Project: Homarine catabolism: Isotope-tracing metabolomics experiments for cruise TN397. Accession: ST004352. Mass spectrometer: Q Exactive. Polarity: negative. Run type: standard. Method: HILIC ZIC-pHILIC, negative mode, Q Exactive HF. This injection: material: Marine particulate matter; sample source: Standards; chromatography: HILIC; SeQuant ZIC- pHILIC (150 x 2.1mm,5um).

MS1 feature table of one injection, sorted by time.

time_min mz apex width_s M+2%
24.50 61.0368 5.3e4 7 -
24.50 192.0774 5.0e4 28 -
24.51 101.0597 2.9e5 269 -
24.51 101.0345 2.6e5 82 -
24.51 122.0237 1.0e5 38 -
24.51 114.0298 5.6e4 19 -
24.51 121.0590 4.2e4 9 -
24.53 76.9902 4.7e5 12 -
24.53 96.0556 1.5e5 60 -
24.53 85.0283 1.4e5 89 -
24.53 198.0516 5.0e4 16 -
24.53 112.0222 4.5e4 8 -
24.53 155.0567 4.3e4 9 -
24.54 61.0431 5.0e4 8 -
24.58 169.0611 7.5e4 32 -
24.58 104.0342 6.2e4 14 -
24.58 61.0040 5.7e4 8 -
24.59 116.0343 1.6e5 60 -
24.59 87.0269 5.6e4 48 -
24.59 131.0452 4.9e4 12 -
24.61 112.9982 2.2e5 76 -
24.61 98.0429 5.4e4 10 -
24.62 207.0884 5.6e4 19 -
24.64 151.0253 5.5e4 41 -
24.67 96.0556 1.3e5 21 -
24.67 103.0138 8.3e4 13 -
24.67 214.0799 6.8e4 19 -
24.67 171.0405 5.6e4 20 -
24.67 207.9530 4.9e4 27 -
24.69 139.0616 4.2e4 20 -
24.70 72.0079 4.3e5 35 -
24.70 143.1069 2.5e5 127 -
24.70 76.9688 6.1e4 7 -
24.70 191.0933 5.4e4 19 -
24.70 108.0386 4.9e4 20 -
24.70 197.0676 4.4e4 9 -
24.72 138.0300 3.7e5 78 -
24.72 84.0192 3.5e5 78 -
24.72 61.0044 7.9e4 19 -
24.73 85.0032 4.4e5 66 -
24.73 84.0079 4.2e5 76 -
24.73 94.0035 2.9e5 43 -
24.73 129.0296 2.8e5 75 -
24.73 124.0393 8.5e4 61 -
24.73 84.0443 5.6e4 9 -
24.73 131.0453 5.3e4 6 -
24.73 84.0207 5.3e4 48 -
24.73 159.0403 4.9e4 11 -
24.73 97.0283 4.5e4 5 -
24.73 145.0246 4.4e4 8 -
24.75 82.0399 5.0e5 20 -
24.75 128.0343 2.0e5 68 -
24.75 61.0039 9.5e4 11 -
24.76 100.0029 3.7e5 69 -
24.76 150.0665 3.6e5 92 -
24.76 110.0237 3.2e5 42 -
24.76 100.0393 2.7e5 78 -
24.76 97.0032 2.3e5 56 -
24.76 106.0160 5.9e4 19 -
24.76 186.0779 5.6e4 11 -
24.76 199.0619 5.1e4 6 -
24.76 144.0194 4.8e4 16 -
24.76 99.0440 4.5e4 19 -
24.78 114.0186 4.9e5 38 -
24.78 87.0076 4.3e5 38 -
24.78 98.0349 3.0e5 73 -
24.78 84.0272 2.1e5 73 -
24.78 157.1226 2.1e5 112 -
24.78 112.0142 1.0e5 55 -
24.78 173.0826 6.2e4 13 -
24.78 135.0667 6.0e4 70 -
24.78 219.0883 5.3e4 10 -
24.78 178.0729 4.1e4 7 -
24.79 213.0737 7.2e4 6 -
24.79 106.0161 6.9e4 12 -
24.79 156.9423 6.0e4 18 -
24.79 227.0576 5.6e4 23 -
24.79 191.9752 4.6e4 12 -
24.79 147.0555 4.5e4 19 -
24.79 126.0662 4.2e4 7 -
24.81 145.0511 4.0e5 25 -
24.81 61.0362 8.7e4 11 -
24.81 157.0246 4.9e4 10 -
24.81 153.0492 4.4e4 11 -
24.82 105.0447 5.1e5 14 -
24.82 93.0334 4.1e5 58 -
24.82 94.0287 4.0e5 76 -
24.82 118.0400 2.9e5 87 -
24.82 141.0296 2.7e5 61 -
24.82 89.0232 1.8e5 89 -
24.82 124.0142 1.1e5 56 -
24.82 83.0001 7.7e4 19 -
24.82 228.0698 5.2e4 19 -
24.84 165.0299 7.2e4 53 -
24.84 152.0345 4.7e4 20 -
24.85 131.9905 7.3e4 21 -
24.85 179.0455 4.1e4 13 -
24.87 102.0267 5.5e4 28 -
24.87 66.0166 5.4e4 9 -
24.87 104.0342 5.4e4 12 -
24.88 90.0185 7.6e4 46 -
24.88 130.0136 7.2e4 16 -
24.88 157.0114 7.1e4 63 -
24.88 163.0506 6.7e4 17 -
24.88 127.0390 4.2e4 9 -
24.90 82.0399 5.2e5 5 -
24.90 112.0029 2.0e5 43 -
24.90 85.0396 1.9e5 69 -
24.92 123.0190 4.5e5 38 -
24.92 164.0458 4.4e5 73 -
24.92 123.0554 4.1e5 91 -
24.92 139.0504 3.7e5 74 -
24.92 120.0193 3.1e5 76 -
24.92 102.0185 2.5e5 70 -
24.92 112.0393 2.4e5 73 -
24.92 116.0244 2.2e5 81 -
24.92 103.0389 1.4e5 110 -
24.92 112.0506 1.0e5 22 -
24.92 221.0678 8.3e4 18 -
24.92 153.0411 7.2e4 8 -
24.92 164.0822 6.9e4 41 -
24.92 103.0026 6.0e4 52 -
24.92 206.0569 5.4e4 8 -
24.92 143.0705 5.2e4 10 -
24.92 183.0406 5.2e4 18 -
24.92 118.0135 4.6e4 20 -
24.92 131.0453 4.2e4 7 -
24.93 87.0188 2.7e5 67 -
24.93 115.0138 1.9e5 69 -
24.93 132.0293 4.8e4 14 -
24.95 129.0297 2.2e5 3 -
24.95 117.0181 2.2e5 61 -
